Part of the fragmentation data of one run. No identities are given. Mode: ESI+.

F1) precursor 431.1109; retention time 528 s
• 237.0831 → 100
• 195.0360 → 65
• 116.9680 → 16
• 431.1105 → 8
• 134.9783 → 3

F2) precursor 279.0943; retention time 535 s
• 98.9762 → 100
• 279.0920 → 77
• 158.9964 → 63
• 159.0326 → 52
• 201.0470 → 31
• 149.0241 → 30
• 219.0547 → 17
• 219.0899 → 7
• 177.0073 → 5
• 177.0415 → 4

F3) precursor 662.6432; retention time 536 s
• 644.6308 → 100
• 662.6351 → 90
• 262.2523 → 35
• 264.2694 → 15
• 626.6231 → 10
• 614.6231 → 5
• 282.2812 → 3
• 250.2564 → 3
• 264.2932 → 2
• 280.2734 → 2

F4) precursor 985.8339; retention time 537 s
• 985.8199 → 100
• 673.6290 → 69
• 282.2752 → 56
• 968.8076 → 56
• 589.5547 → 36
• 968.7719 → 35
• 672.6377 → 28
• 310.3058 → 20
• 445.3611 → 19
• 335.2197 → 18

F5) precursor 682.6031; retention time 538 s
• 385.3456 → 100
• 672.6312 → 89
• 665.4483 → 78
• 409.3366 → 67
• 577.5223 → 59
• 664.6597 → 55
• 383.3161 → 53
• 367.3299 → 18
• 664.6915 → 17
• 646.6486 → 17

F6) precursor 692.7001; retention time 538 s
• 692.6987 → 100
• 59.0627 → 11
• 690.4729 → 5
• 339.2871 → 5
• 674.6318 → 4
• 307.2591 → 4
• 657.5745 → 3
• 657.5976 → 1
• 657.5551 → 1
• 577.5258 → 1

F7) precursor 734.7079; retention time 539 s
• 734.7122 → 100
• 635.6573 → 26
• 437.3623 → 22
• 184.0728 → 22
• 59.0633 → 12
• 617.6493 → 12
• 491.4089 → 10
• 674.6240 → 9
• 609.2596 → 8
• 519.4389 → 7

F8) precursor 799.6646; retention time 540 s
• 799.6599 → 100
• 411.0470 → 53
• 217.0185 → 35
• 412.0515 → 17
• 184.0737 → 13
• 605.0767 → 13
• 695.6078 → 13
• 606.0770 → 9
• 218.0220 → 4
• 587.0524 → 4

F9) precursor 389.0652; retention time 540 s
• 195.0365 → 100
• 116.9687 → 32
• 371.0564 → 17
• 389.0663 → 6
• 134.9807 → 4

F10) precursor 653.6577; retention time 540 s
• 635.6418 → 100
• 653.6519 → 35
• 265.2710 → 21
• 266.2752 → 10
• 264.2686 → 10
• 617.6227 → 7
• 633.6240 → 6
• 283.2815 → 3
• 617.6496 → 2
• 282.2832 → 2

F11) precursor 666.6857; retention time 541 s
• 666.6771 → 100
• 369.3488 → 17
• 59.0626 → 10
• 648.6427 → 10
• 648.6761 → 3
• 631.5955 → 2
• 630.6380 → 2
• 311.2890 → 2
• 656.6606 → 2
• 608.6135 → 2

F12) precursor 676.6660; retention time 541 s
• 658.6497 → 100
• 264.2668 → 19
• 640.6386 → 10
• 292.2963 → 8
• 252.2667 → 7
• 290.2916 → 4
• 262.2511 → 3
• 282.2808 → 3
• 628.6354 → 3
• 290.2790 → 2

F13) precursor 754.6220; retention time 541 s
• 672.6245 → 100
• 737.5740 → 10
• 639.5701 → 10
• 713.4178 → 8
• 694.5820 → 5
• 736.5491 → 4
• 713.3832 → 4
• 701.5605 → 4
• 694.5168 → 4
• 363.2853 → 4

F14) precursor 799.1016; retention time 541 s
• 411.0443 → 100
• 217.0174 → 64
• 605.0726 → 34
• 799.1032 → 14
• 587.0569 → 7
• 393.0365 → 3

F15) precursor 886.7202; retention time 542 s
• 589.4821 → 100
• 599.4914 → 49
• 724.7106 → 40
• 237.0840 → 38
• 195.0378 → 25
• 851.7065 → 24
• 253.0916 → 21
• 706.6904 → 15
• 601.5212 → 15
• 869.7355 → 14

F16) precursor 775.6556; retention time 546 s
• 715.4608 → 100
• 658.6444 → 35
• 445.1996 → 31
• 184.0721 → 22
• 59.0630 → 19
• 676.6470 → 18
• 658.6821 → 10
• 690.6105 → 10
• 463.2258 → 8
• 262.2452 → 7

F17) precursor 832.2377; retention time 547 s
• 832.2390 → 100
• 355.0702 → 21
• 281.0493 → 6
• 503.1075 → 5
• 341.0176 → 4
• 429.0874 → 4
• 221.0844 → 4
• 415.0439 → 2
• 625.5594 → 2
• 184.0691 → 2

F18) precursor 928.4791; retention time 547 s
• 928.4794 → 100
• 901.4722 → 15
• 870.4117 → 4
• 843.4222 → 3
• 59.0625 → 2
• 870.4565 → 2
• 868.6291 → 1
• 901.4077 → 1
• 869.6401 → 1
• 843.4550 → 1

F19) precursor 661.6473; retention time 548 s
• 626.6114 → 100
• 661.6546 → 12
• 360.3522 → 8
• 346.3356 → 7

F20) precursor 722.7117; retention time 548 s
• 722.7115 → 100
• 59.0629 → 11
• 646.6498 → 4
• 369.3518 → 4
• 705.5020 → 2
• 704.7019 → 1
• 607.5497 → 1
• 425.3609 → 1
• 623.6498 → 1
• 264.2695 → 1

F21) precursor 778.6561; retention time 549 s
• 743.6176 → 100
• 778.6595 → 89
• 473.3295 → 26
• 221.0492 → 21
• 761.6213 → 13
• 725.6108 → 12
• 491.3397 → 9
• 731.5744 → 5
• 761.6483 → 5
• 577.5210 → 5

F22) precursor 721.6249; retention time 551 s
• 622.6545 → 100
• 451.2198 → 50
• 580.5391 → 40
• 59.0628 → 22
• 604.6331 → 19
• 686.6215 → 13
• 268.3006 → 9
• 397.2744 → 9
• 184.0722 → 8
• 606.5520 → 8

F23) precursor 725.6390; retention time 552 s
• 725.6367 → 100
• 59.0628 → 15
• 666.4871 → 3
• 666.4567 → 1
• 195.0401 → 1
• 542.4982 → 1
• 708.6241 → 1
• 723.3270 → 1
• 646.6519 → 1
• 531.2948 → 1

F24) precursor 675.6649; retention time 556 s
• 640.6232 → 100
• 360.3507 → 44
• 642.2831 → 18
• 642.4790 → 15
• 642.6702 → 10
• 641.6915 → 9
• 642.0651 → 9
• 675.6614 → 8
• 658.6367 → 6
• 638.5783 → 5

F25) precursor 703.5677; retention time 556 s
• 703.5644 → 100
• 680.6214 → 37
• 184.0723 → 21
• 685.5639 → 4
• 615.4635 → 3
• 686.5699 → 3
• 344.2650 → 3
• 509.3040 → 2
• 355.0773 → 2
• 335.2280 → 2

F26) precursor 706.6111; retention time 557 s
• 369.3500 → 100
• 671.5710 → 20
• 706.6202 → 11
• 367.3320 → 7
• 303.2330 → 6
• 689.5699 → 4
• 147.1171 → 3
• 287.2752 → 3
• 629.5363 → 3
• 259.2428 → 2

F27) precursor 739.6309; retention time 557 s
• 680.6205 → 100
• 681.6295 → 16
• 550.4803 → 5
• 439.3695 → 5
• 80.9498 → 5
• 59.0625 → 4
• 492.4143 → 4
• 704.5825 → 4
• 556.5202 → 3
• 522.4718 → 3

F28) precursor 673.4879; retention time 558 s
• 638.6138 → 100
• 358.3401 → 12
• 656.6194 → 4

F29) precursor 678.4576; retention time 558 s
• 643.6375 → 100
• 642.6348 → 15
• 660.6616 → 8
• 362.3589 → 8
• 361.3551 → 7
• 641.6255 → 7
• 363.3602 → 4
• 661.6457 → 2
• 360.3519 → 2

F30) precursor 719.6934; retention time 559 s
• 719.6982 → 100
• 640.6209 → 14
• 641.6276 → 13
• 59.0624 → 12
• 360.3544 → 7
• 62.0616 → 6
• 640.6437 → 5
• 642.6248 → 4
• 641.6623 → 4
• 642.6547 → 4

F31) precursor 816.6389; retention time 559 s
• 756.6052 → 100
• 696.5846 → 31
• 337.2401 → 11
• 757.6086 → 5
• 184.0741 → 5
• 758.5822 → 3

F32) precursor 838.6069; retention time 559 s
• 778.5861 → 100
• 838.6133 → 50
• 419.2466 → 10
• 761.4981 → 3
• 680.6063 → 2
• 382.3363 → 2

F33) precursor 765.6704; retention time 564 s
• 765.6686 → 100
• 680.6123 → 21
• 580.5342 → 8
• 59.0627 → 7
• 689.5867 → 4
• 171.1486 → 3
• 576.4988 → 2
• 703.6164 → 2
• 682.6110 → 1
• 678.6686 → 1

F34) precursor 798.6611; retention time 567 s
• 798.6555 → 100
• 575.5023 → 52
• 411.0467 → 25
• 525.3962 → 16
• 217.0184 → 14
• 501.3936 → 12
• 605.0750 → 8
• 161.1320 → 3
• 527.4075 → 2
• 587.0572 → 2

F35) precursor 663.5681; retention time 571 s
• 369.3511 → 100
• 663.5589 → 75
• 295.2271 → 26
• 277.2171 → 15
• 551.3245 → 10
• 607.3913 → 10
• 495.2623 → 6
• 243.2102 → 4
• 147.1193 → 4
• 161.1313 → 3

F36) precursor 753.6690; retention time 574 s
• 753.6658 → 100
• 59.0629 → 12
• 744.9476 → 2
• 454.4024 → 2
• 693.5164 → 2
• 370.3567 → 1
• 494.4341 → 1
• 482.4259 → 1
• 217.0181 → 1
• 496.4273 → 1

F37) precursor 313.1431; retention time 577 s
• 149.0242 → 100
• 91.0546 → 73
• 313.1471 → 35
• 205.0878 → 23
• 271.9348 → 10
• 269.0402 → 10
• 59.0623 → 8
• 295.0809 → 6
• 204.1120 → 6
• 296.1989 → 5

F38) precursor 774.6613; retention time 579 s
• 774.6497 → 100
• 551.5059 → 39
• 501.3951 → 32
• 184.0705 → 13
• 769.6313 → 10
• 756.5641 → 7
• 739.6522 → 3
• 161.1362 → 3
• 689.5873 → 3
• 463.2168 → 2

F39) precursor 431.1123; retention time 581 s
• 237.0833 → 100
• 195.0354 → 75
• 116.9688 → 17
• 431.1152 → 7
• 134.9798 → 4

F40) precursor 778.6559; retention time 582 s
• 743.6135 → 100
• 481.4255 → 44
• 561.4883 → 35
• 519.4453 → 25
• 473.3315 → 24
• 221.0485 → 19
• 575.4946 → 17
• 507.4368 → 16
• 761.6344 → 15
• 479.4083 → 13

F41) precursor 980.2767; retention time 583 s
• 980.2778 → 100
• 429.0888 → 13
• 503.1080 → 10
• 281.0505 → 9
• 355.0683 → 8
• 341.0169 → 4
• 221.0862 → 3
• 415.0386 → 2
• 786.5899 → 2
• 963.2467 → 2

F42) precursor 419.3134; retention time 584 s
• 149.0253 → 100
• 419.3101 → 92
• 275.1604 → 33
• 314.9854 → 31
• 85.1051 → 27
• 127.1465 → 20
• 384.2950 → 18
• 358.8648 → 18
• 195.0454 → 18
• 71.0862 → 17

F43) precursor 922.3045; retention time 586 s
• 922.3087 → 100
• 369.1301 → 19
• 221.0802 → 19
• 905.7776 → 18
• 295.0946 → 16
• 862.5958 → 15
• 370.1436 → 13
• 644.4762 → 13
• 604.5554 → 11
• 862.4114 → 10

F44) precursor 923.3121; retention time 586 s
• 819.4138 → 100
• 370.1270 → 67
• 282.0612 → 59
• 100.1170 → 48
• 117.1014 → 38
• 221.0816 → 32
• 905.7076 → 26
• 100.1099 → 26
• 547.4592 → 20
• 59.0615 → 20

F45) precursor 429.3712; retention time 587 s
• 429.3702 → 100
• 165.0909 → 16
• 371.0502 → 15
• 195.0367 → 7
• 383.3317 → 5
• 411.3540 → 3
• 191.1008 → 3
• 163.1122 → 3
• 201.1335 → 3
• 149.0952 → 3

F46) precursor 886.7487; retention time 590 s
• 575.5013 → 100
• 886.7443 → 79
• 577.5168 → 29
• 869.7195 → 26
• 613.4816 → 6
• 851.7092 → 3
• 313.2743 → 3
• 589.4818 → 2
• 573.4854 → 2
• 603.5315 → 2

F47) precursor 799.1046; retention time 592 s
• 411.0463 → 100
• 217.0179 → 61
• 605.0681 → 35
• 799.1019 → 17
• 587.0604 → 4
• 393.0362 → 3

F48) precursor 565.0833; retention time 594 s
• 371.0537 → 100
• 195.0355 → 25
• 329.0056 → 11
• 310.9949 → 5
• 116.9676 → 3
• 268.9513 → 3
• 353.0414 → 3

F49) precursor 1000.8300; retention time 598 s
• 1000.8225 → 100
• 806.5616 → 7
• 100.1118 → 7
• 915.6460 → 6
• 195.0372 → 4
• 919.6108 → 3
• 915.6909 → 3
• 849.6686 → 2
• 824.6661 → 2
• 636.4631 → 2

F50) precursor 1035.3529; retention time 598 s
• 950.7514 → 100
• 975.7093 → 77
• 975.6639 → 59
• 841.6614 → 52
• 950.7172 → 44
• 975.7460 → 34
• 873.7073 → 32
• 849.6827 → 32
• 949.6995 → 28
• 195.0344 → 24

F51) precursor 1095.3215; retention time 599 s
• 1095.3170 → 100
• 901.7197 → 13
• 195.0363 → 9
• 900.7155 → 9
• 59.0632 → 4
• 901.7630 → 2
• 900.6688 → 2
• 899.7197 → 1
• 849.7159 → 1
• 824.6722 → 1

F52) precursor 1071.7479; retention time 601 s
• 1071.7552 → 100
• 195.0367 → 94
• 877.7225 → 34
• 116.9696 → 6
• 876.7073 → 5
• 849.6545 → 3
• 901.7347 → 3
• 849.7081 → 3

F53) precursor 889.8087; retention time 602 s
• 578.5211 → 100
• 577.5185 → 55
• 872.7430 → 27
• 616.5010 → 5
• 576.5074 → 4
• 313.2745 → 3
• 590.4868 → 3
• 615.4939 → 2
• 575.5035 → 2

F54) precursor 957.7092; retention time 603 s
• 875.7069 → 100
• 957.7084 → 37
• 899.7031 → 8
• 195.0380 → 2

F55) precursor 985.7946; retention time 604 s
• 985.7907 → 100
• 925.6857 → 18
• 900.7158 → 16
• 927.7248 → 3
• 59.0635 → 3
• 903.7172 → 3
• 925.7401 → 2
• 195.0358 → 2
• 941.7035 → 2
• 823.6860 → 2

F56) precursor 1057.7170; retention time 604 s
• 195.0358 → 100
• 899.7217 → 29
• 875.7257 → 14
• 875.6954 → 12
• 863.7026 → 12
• 899.6948 → 11
• 975.7266 → 10
• 1040.6866 → 8
• 849.6914 → 6
• 116.9704 → 5

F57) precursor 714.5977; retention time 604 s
• 369.3509 → 100
• 714.5984 → 50
• 367.3369 → 25
• 385.3457 → 15
• 161.1311 → 4
• 147.1195 → 3
• 259.2470 → 2
• 243.2095 → 2
• 175.1482 → 2
• 287.2734 → 2

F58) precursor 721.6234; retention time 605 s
• 721.6213 → 100
• 59.0624 → 13
• 704.6049 → 5
• 580.5472 → 4
• 451.2223 → 2
• 580.5698 → 2
• 704.6205 → 2
• 287.2375 → 2
• 639.4760 → 2
• 369.3638 → 2

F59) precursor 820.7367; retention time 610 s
• 547.4678 → 100
• 521.4525 → 99
• 575.4994 → 97
• 523.4683 → 85
• 549.4846 → 69
• 820.7322 → 62
• 603.5322 → 54
• 577.5153 → 49
• 803.7106 → 16
• 818.1053 → 7

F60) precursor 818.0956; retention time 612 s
• 518.5327 → 100
• 800.7932 → 44
• 782.7208 → 30
• 520.5535 → 28
• 800.7579 → 22
• 521.4642 → 21
• 252.2692 → 19
• 516.8548 → 15
• 760.5781 → 15
• 800.8264 → 13

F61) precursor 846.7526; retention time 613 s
• 549.4832 → 100
• 601.5140 → 95
• 547.4677 → 80
• 573.4831 → 77
• 575.4986 → 73
• 846.7470 → 57
• 829.7245 → 47
• 603.5286 → 15
• 263.2371 → 14
• 811.7148 → 10

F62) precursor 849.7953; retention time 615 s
• 550.4876 → 100
• 551.4941 → 99
• 552.4985 → 81
• 549.4808 → 80
• 576.5008 → 74
• 575.4941 → 71
• 603.5246 → 66
• 604.5298 → 60
• 577.5072 → 55
• 578.5110 → 48

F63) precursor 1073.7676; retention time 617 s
• 879.7327 → 100
• 1073.7654 → 47
• 195.0365 → 24
• 878.7275 → 20

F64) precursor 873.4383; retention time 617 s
• 575.4999 → 100
• 599.5009 → 86
• 576.5031 → 75
• 600.5043 → 71
• 856.7437 → 66
• 577.5165 → 48
• 573.4858 → 45
• 574.4901 → 44
• 578.5201 → 44
• 602.5201 → 30

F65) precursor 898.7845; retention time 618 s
• 601.5142 → 100
• 599.4994 → 94
• 881.7534 → 86
• 898.7786 → 69
• 603.5292 → 40
• 863.7466 → 16
• 575.5019 → 14
• 625.5167 → 12
• 263.2369 → 11
• 339.2892 → 9

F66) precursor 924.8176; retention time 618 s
• 907.7672 → 100
• 627.5304 → 82
• 603.5250 → 67
• 577.5110 → 63
• 625.5126 → 61
• 578.5198 → 59
• 602.5212 → 56
• 576.5041 → 51
• 579.5235 → 51
• 601.5163 → 47

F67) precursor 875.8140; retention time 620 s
• 578.5175 → 100
• 601.5103 → 83
• 602.5141 → 82
• 577.5123 → 81
• 579.5255 → 78
• 858.7534 → 78
• 576.5023 → 74
• 580.5285 → 60
• 575.4970 → 53
• 600.5045 → 40

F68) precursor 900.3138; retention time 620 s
• 602.5217 → 100
• 600.5065 → 98
• 601.5151 → 71
• 603.5292 → 49
• 604.5383 → 49
• 599.5029 → 45
• 882.7621 → 44
• 883.7656 → 27
• 900.3142 → 24
• 626.5224 → 18

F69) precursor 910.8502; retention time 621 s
• 589.5173 → 100
• 892.8448 → 46
• 893.7601 → 40
• 611.5004 → 25
• 623.5031 → 24
• 613.5154 → 22
• 591.5291 → 20
• 563.5001 → 20
• 828.7116 → 16
• 625.5198 → 15

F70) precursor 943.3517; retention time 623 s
• 943.3501 → 100
• 925.7634 → 19
• 926.7935 → 13
• 59.0649 → 10
• 632.5516 → 7
• 88.0772 → 7
• 100.1129 → 6
• 602.5341 → 6
• 603.5686 → 5
• 89.0739 → 5

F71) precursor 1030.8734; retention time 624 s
• 848.7711 → 100
• 935.5848 → 60
• 100.1141 → 59
• 935.5474 → 55
• 195.0363 → 46
• 836.7557 → 40
• 687.5016 → 29
• 197.0412 → 21
• 953.5908 → 20
• 1013.6589 → 19

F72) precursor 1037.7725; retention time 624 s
• 195.0366 → 100
• 879.7368 → 46
• 955.7682 → 16
• 854.7271 → 9
• 903.7642 → 7
• 979.7419 → 6
• 875.8278 → 6
• 843.6787 → 6
• 853.7062 → 5
• 879.6829 → 5

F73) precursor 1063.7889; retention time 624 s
• 1063.7745 → 100
• 195.0357 → 85
• 827.7053 → 24
• 869.6991 → 18
• 905.7502 → 7
• 853.7230 → 6
• 116.9693 → 5
• 929.7546 → 5
• 880.7653 → 3
• 853.7512 → 3

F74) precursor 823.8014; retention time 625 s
• 550.4899 → 100
• 524.4749 → 84
• 578.5216 → 78
• 549.4871 → 55
• 523.4714 → 54
• 577.5180 → 34
• 552.5059 → 19
• 551.5018 → 10
• 522.4578 → 6
• 806.7269 → 5

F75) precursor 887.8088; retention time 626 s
• 590.5205 → 100
• 600.5071 → 65
• 588.5048 → 60
• 870.7615 → 59
• 589.5173 → 56
• 869.8506 → 46
• 592.5349 → 45
• 602.5206 → 38
• 587.5035 → 31
• 599.5023 → 27

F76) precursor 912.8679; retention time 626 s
• 894.8595 → 100
• 609.8666 → 97
• 608.8583 → 85
• 895.7695 → 76
• 615.5337 → 75
• 610.8710 → 72
• 613.5166 → 57
• 611.8744 → 54
• 589.5179 → 35
• 612.8843 → 32

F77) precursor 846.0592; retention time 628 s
• 546.5707 → 100
• 547.4796 → 39
• 548.4670 → 38
• 828.8163 → 31
• 575.5135 → 26
• 537.4984 → 25
• 828.6945 → 22
• 537.4862 → 19
• 600.5203 → 19
• 573.4714 → 12

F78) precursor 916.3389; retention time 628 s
• 611.8768 → 100
• 612.8831 → 96
• 916.3353 → 89
• 613.8898 → 61
• 610.8734 → 23
• 614.8948 → 10
• 913.3986 → 4
• 609.9114 → 3
• 59.0630 → 2

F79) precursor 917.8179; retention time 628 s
• 613.8893 → 100
• 612.8834 → 93
• 614.8956 → 16
• 917.8157 → 14
• 611.8795 → 10

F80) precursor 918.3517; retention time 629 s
• 613.8877 → 100
• 918.3453 → 68
• 612.8829 → 44
• 614.8963 → 41
• 615.5153 → 10
• 615.8953 → 10
• 611.9048 → 8
• 915.4061 → 5
• 615.7057 → 2

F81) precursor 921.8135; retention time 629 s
• 615.8950 → 100
• 616.8992 → 88
• 614.8936 → 66
• 613.8876 → 34
• 612.8812 → 16
• 617.9043 → 11
• 633.8647 → 6
• 918.3597 → 3
• 611.8862 → 3
• 615.5153 → 3

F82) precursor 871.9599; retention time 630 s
• 572.5755 → 100
• 574.5986 → 37
• 854.8169 → 21
• 574.4945 → 17
• 574.5743 → 17
• 250.2523 → 16
• 252.2642 → 14
• 599.4978 → 12
• 597.4926 → 12
• 854.7437 → 11

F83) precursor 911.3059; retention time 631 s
• 911.3082 → 100
• 607.8520 → 27
• 608.8575 → 24
• 606.8453 → 21
• 609.8652 → 18
• 610.8718 → 14
• 611.8773 → 10
• 612.8824 → 6
• 905.7532 → 3
• 605.8438 → 2

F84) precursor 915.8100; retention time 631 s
• 915.8090 → 100
• 611.8785 → 91
• 612.8853 → 76
• 610.8716 → 38
• 613.8901 → 29
• 59.0632 → 20
• 609.8660 → 4
• 614.8920 → 4
• 897.8684 → 3
• 898.8339 → 2

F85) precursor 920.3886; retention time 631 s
• 615.8967 → 100
• 614.8940 → 90
• 613.8921 → 36
• 616.8992 → 6
• 612.8833 → 3

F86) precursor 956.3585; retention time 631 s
• 956.3539 → 100
• 59.0627 → 5
• 100.1128 → 4
• 673.5205 → 1
• 939.8178 → 1
• 672.5085 → 1
• 626.5195 → 1
• 625.5142 → 1
• 83.0872 → 1
• 953.8345 → 1

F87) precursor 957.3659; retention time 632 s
• 957.3668 → 100
• 59.0626 → 7
• 100.1125 → 4
• 954.6877 → 1

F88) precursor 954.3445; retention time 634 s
• 954.3402 → 100
• 654.5565 → 97
• 653.5437 → 54
• 760.5860 → 46
• 936.7955 → 43
• 604.5441 → 40
• 655.5569 → 34
• 937.7884 → 32
• 656.5716 → 29
• 606.5423 → 24

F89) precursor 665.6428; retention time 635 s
• 370.3553 → 100
• 369.3517 → 74
• 161.1330 → 4
• 147.1172 → 3
• 243.2110 → 2
• 368.3388 → 2
• 135.1169 → 2

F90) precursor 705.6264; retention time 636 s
• 369.3499 → 100
• 705.6183 → 52
• 59.0623 → 48
• 287.2758 → 18
• 184.0745 → 17
• 233.2359 → 15
• 257.2264 → 14
• 161.1313 → 12
• 259.2379 → 10
• 203.1962 → 9

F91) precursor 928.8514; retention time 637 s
• 911.7936 → 100
• 629.5404 → 76
• 604.5339 → 69
• 605.5408 → 67
• 628.5329 → 63
• 655.5486 → 45
• 606.5497 → 41
• 607.5533 → 40
• 627.5275 → 38
• 578.5194 → 35

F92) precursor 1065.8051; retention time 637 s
• 195.0357 → 100
• 1065.8004 → 79
• 883.7471 → 15
• 604.5267 → 11
• 877.7885 → 9
• 907.7748 → 9
• 903.8497 → 8
• 932.7409 → 8
• 881.7448 → 5
• 881.7790 → 5

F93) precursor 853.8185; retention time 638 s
• 579.5242 → 100
• 580.5270 → 85
• 553.5082 → 59
• 578.5201 → 51
• 554.5118 → 44
• 552.5065 → 38
• 551.4940 → 14
• 577.5153 → 12
• 608.5623 → 4
• 607.5572 → 4

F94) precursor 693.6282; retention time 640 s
• 371.3589 → 100
• 370.3566 → 85
• 693.6241 → 49
• 372.3606 → 44
• 369.3493 → 22
• 676.6041 → 4
• 162.1344 → 3
• 147.1180 → 3
• 161.1328 → 2
• 245.2213 → 2

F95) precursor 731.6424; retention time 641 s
• 731.6429 → 100
• 59.0632 → 36
• 722.9540 → 7
• 184.0740 → 5
• 409.3946 → 4
• 729.3356 → 3
• 672.5595 → 3
• 385.3737 → 2
• 410.3847 → 2
• 369.3459 → 2

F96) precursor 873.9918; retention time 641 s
• 576.5052 → 100
• 575.5043 → 65
• 600.5071 → 60
• 574.5897 → 40
• 599.5040 → 35
• 601.5149 → 34
• 574.4863 → 31
• 856.7510 → 31
• 577.5153 → 27
• 578.5185 → 22

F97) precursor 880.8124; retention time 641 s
• 880.8113 → 100
• 580.5275 → 27
• 579.5253 → 23
• 581.5297 → 19
• 606.5421 → 17
• 607.5467 → 12
• 605.5403 → 11
• 578.5146 → 10
• 604.5391 → 4
• 577.5098 → 2

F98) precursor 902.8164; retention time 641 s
• 603.5297 → 100
• 902.8099 → 59
• 601.5150 → 55
• 605.5439 → 46
• 885.7880 → 31
• 629.5482 → 25
• 577.5175 → 18
• 575.5015 → 10
• 605.1417 → 9
• 265.2529 → 7

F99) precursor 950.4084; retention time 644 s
• 950.4072 → 100
• 645.9442 → 53
• 613.8912 → 23
• 646.9555 → 5
• 614.9030 → 3
• 644.9376 → 3
• 577.5098 → 2
• 644.9560 → 1
• 677.5734 → 1

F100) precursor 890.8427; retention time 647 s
• 591.5334 → 100
• 603.5341 → 65
• 617.5502 → 25
• 577.5193 → 21
• 589.5189 → 14
• 593.5490 → 9
• 605.5483 → 7
• 873.7871 → 5
• 887.9591 → 2
• 265.2529 → 2

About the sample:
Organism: Homo sapiens
Material: blood plasma
Treatment: electroconvulsive therapy
Clinical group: treatment-resistant depression
Method: QTOF positive mode
Time: about 3 weeks, before tenth ECT
Data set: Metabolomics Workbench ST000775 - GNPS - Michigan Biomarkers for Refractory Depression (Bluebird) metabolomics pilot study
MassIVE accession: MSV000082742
